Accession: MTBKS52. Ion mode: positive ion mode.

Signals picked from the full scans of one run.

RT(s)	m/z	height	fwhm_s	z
635	261.224	3.2e1	3	-
635	368.146	2.2e1	5	-
635	515.327	1.6e1	5	-
635	144.988	8.2e0	9	-
636	113.017	1.5e1	6	-
636	112.522	1.5e1	4	-
637	111.984	1.7e1	5	-
637	779.312	6.1e0	4	-
637	515.335	2.6e1	3	-
637	497.324	1.8e1	8	-
637	571.259	8.1e0	5	-
637	163.991	5.1e0	4	-
638	595.295	3.2e1	3	-
638	497.311	2.3e1	6	-
638	112.967	1.2e1	5	-
638	109.023	6.1e0	3	-
639	147.966	8.3e0	3	-
639	100.955	6.7e0	3	-
639	577.278	1.8e1	5	-
639	114.974	1.8e1	3	-
639	145.937	1.1e1	5	-
639	468.318	8.1e0	5	-
639	147.972	6.3e0	5	-
640	241.891	3.0e1	9	-
640	184.993	2.2e1	4	-
641	143.965	2.6e1	6	-
641	577.296	2.0e1	5	-
641	617.269	1.3e1	3	-
641	100.019	1.1e1	3	-
641	165.989	9.1e0	3	-
641	223.998	7.1e0	6	-
641	109.017	5.1e0	5	-
642	158.004	9.7e0	5	-
642	169.981	9.1e0	5	-
642	111.522	2.4e1	21	-
643	186.959	2.3e1	3	-
643	492.272	1.3e1	4	-
643	110.524	6.2e0	3	-
644	201.011	2.3e1	5	-
644	143.962	2.7e1	5	-
644	115.968	2.2e1	6	-
644	114.077	8.1e0	8	-
645	100.015	9.1e0	6	-
646	128.955	3.6e1	12	-
646	241.885	3.1e1	4	-
646	100.510	4.3e1	46	-
646	155.000	2.8e1	10	-
646	165.989	8.1e0	5	-
646	303.894	7.1e0	8	-
647	115.967	2.6e1	23	-
647	140.961	1.2e1	6	-
647	158.006	2.0e1	3	-
647	112.518	1.4e1	18	-
647	102.030	9.1e0	7	-
647	108.025	5.1e0	5	-
648	101.010	8.1e0	7	-
648	130.012	1.3e1	5	-
650	186.957	2.7e1	4	-
650	126.965	6.5e0	4	-
650	101.070	1.2e1	9	-
651	102.096	9.1e0	5	-
651	101.515	6.1e0	5	-
651	113.019	1.6e1	3	-
651	145.929	6.5e0	3	-
652	130.970	3.5e1	38	-
654	155.003	2.3e1	3	-
654	117.960	1.1e1	6	-
654	138.970	8.1e0	5	-
655	102.094	1.3e1	2	-
656	185.995	1.4e1	4	-
656	184.992	2.8e1	8	-
657	186.583	7.1e0	3	-
657	494.319	7.1e0	3	-
657	114.019	6.6e0	7	-
657	144.988	9.1e0	3	-
658	100.013	1.2e1	12	-
658	130.006	6.1e0	3	-
659	165.988	8.1e0	7	-
659	113.016	1.5e1	4	-
659	330.139	1.1e1	6	-
660	186.964	4.3e1	8	-
660	159.973	1.1e1	7	-
660	146.984	7.1e0	4	-
660	201.015	2.0e1	6	-
660	117.964	1.0e1	7	-
660	494.313	6.1e0	4	-
661	139.990	3.4e1	17	-
661	128.958	3.3e1	9	-
662	147.977	5.4e0	5	-
662	241.893	2.9e1	3	-
662	143.964	2.5e1	6	-
662	185.989	1.2e1	3	-
662	112.962	1.2e1	6	-
662	101.073	8.1e0	3	-
663	154.999	2.6e1	7	-
663	124.961	6.1e0	4	-
664	115.971	2.0e1	4	-
665	114.970	1.1e1	7	-
665	241.890	2.8e1	3	-
665	101.009	8.0e0	4	-
665	153.988	7.1e0	4	-
665	114.019	5.1e0	4	-
666	184.987	2.9e1	3	-
666	355.291	1.5e1	4	-
667	102.088	1.0e1	4	-
667	223.991	8.1e0	5	-
667	186.969	3.2e1	3	-
667	113.016	1.8e1	9	-
667	117.962	1.6e1	4	-
667	159.968	9.6e0	5	-
668	101.507	8.1e0	3	-
668	138.977	6.1e0	5	-
668	165.985	1.0e1	5	-
668	100.965	6.1e0	7	-
669	128.954	3.3e1	8	-
669	141.000	1.8e1	8	-
670	527.248	3.6e1	5	-
670	169.981	1.4e1	5	-
670	156.990	1.3e1	5	-
670	558.171	3.9e1	3	-
670	130.967	2.2e1	4	-
670	337.275	2.0e1	3	-
671	559.190	3.7e1	5	-
671	201.013	2.4e1	9	-
671	302.990	1.0e1	4	-
671	527.237	4.5e1	5	-
671	155.002	3.1e1	5	-
671	138.981	9.1e0	3	-
672	140.996	1.7e1	7	-
672	281.097	1.2e1	4	-
672	139.990	3.9e1	10	-
672	117.958	9.1e0	3	-
673	184.990	2.8e1	12	-
673	142.988	7.1e0	5	-
673	159.970	1.6e1	4	-
673	100.015	1.0e1	6	-
673	277.228	8.8e0	3	-
674	112.514	1.3e1	5	-
674	337.280	4.4e1	5	-
675	620.271	8.1e0	4	-
675	521.702	6.1e0	3	-
675	241.885	2.5e1	4	-
675	113.019	1.3e1	8	-
675	335.175	1.2e1	5	-
676	155.003	3.3e1	8	-
676	156.006	8.1e0	6	-
676	534.222	7.1e0	7	-
676	452.246	3.9e1	5	-
676	130.014	1.0e1	6	-
676	125.971	8.1e0	6	-
677	143.965	3.0e1	7	-
677	543.316	8.1e0	3	-
677	243.890	1.5e1	4	-
677	334.172	1.2e1	4	-
677	453.264	8.3e0	4	-
677	338.173	7.1e0	3	-
678	137.969	6.1e0	5	-
678	139.990	3.3e1	8	-
678	521.733	9.1e0	4	-
679	101.072	1.2e1	11	-
679	102.034	5.1e0	4	-
679	101.007	1.1e1	3	-
679	142.993	9.7e0	9	-
680	201.009	1.5e1	11	-
680	113.015	1.2e1	5	-
681	561.280	4.2e1	4	-
681	182.989	2.1e1	4	-
681	101.507	9.1e0	9	-
681	171.996	7.1e0	4	-
681	165.987	1.0e1	4	-
681	124.969	5.1e0	5	-
682	532.359	3.7e1	5	-
682	596.313	3.0e1	6	-
682	538.320	1.8e1	6	-
682	112.964	8.7e0	4	-
682	229.147	8.1e0	4	-
682	568.220	2.3e1	6	-
682	285.124	8.1e0	3	-
683	102.094	1.1e1	7	-
683	111.982	1.6e1	8	-
683	100.014	1.2e1	8	-
684	125.973	8.1e0	6	-
684	113.014	1.8e1	3	-
684	337.275	1.6e1	8	-
684	101.010	8.1e0	9	-
685	184.985	2.8e1	6	-
685	524.298	1.2e1	4	-
685	185.985	1.1e1	4	-
685	102.513	5.9e0	3	-
685	110.518	5.1e0	3	-
685	117.970	7.2e0	6	-
685	102.130	7.1e0	10	-
686	139.991	4.0e1	5	-
686	124.958	5.1e0	6	-
687	241.889	2.7e1	8	-
687	243.890	1.3e1	7	-
687	258.892	1.0e1	6	-
688	158.965	4.6e1	10	-
688	184.992	3.3e1	5	-
688	159.974	1.5e1	5	-
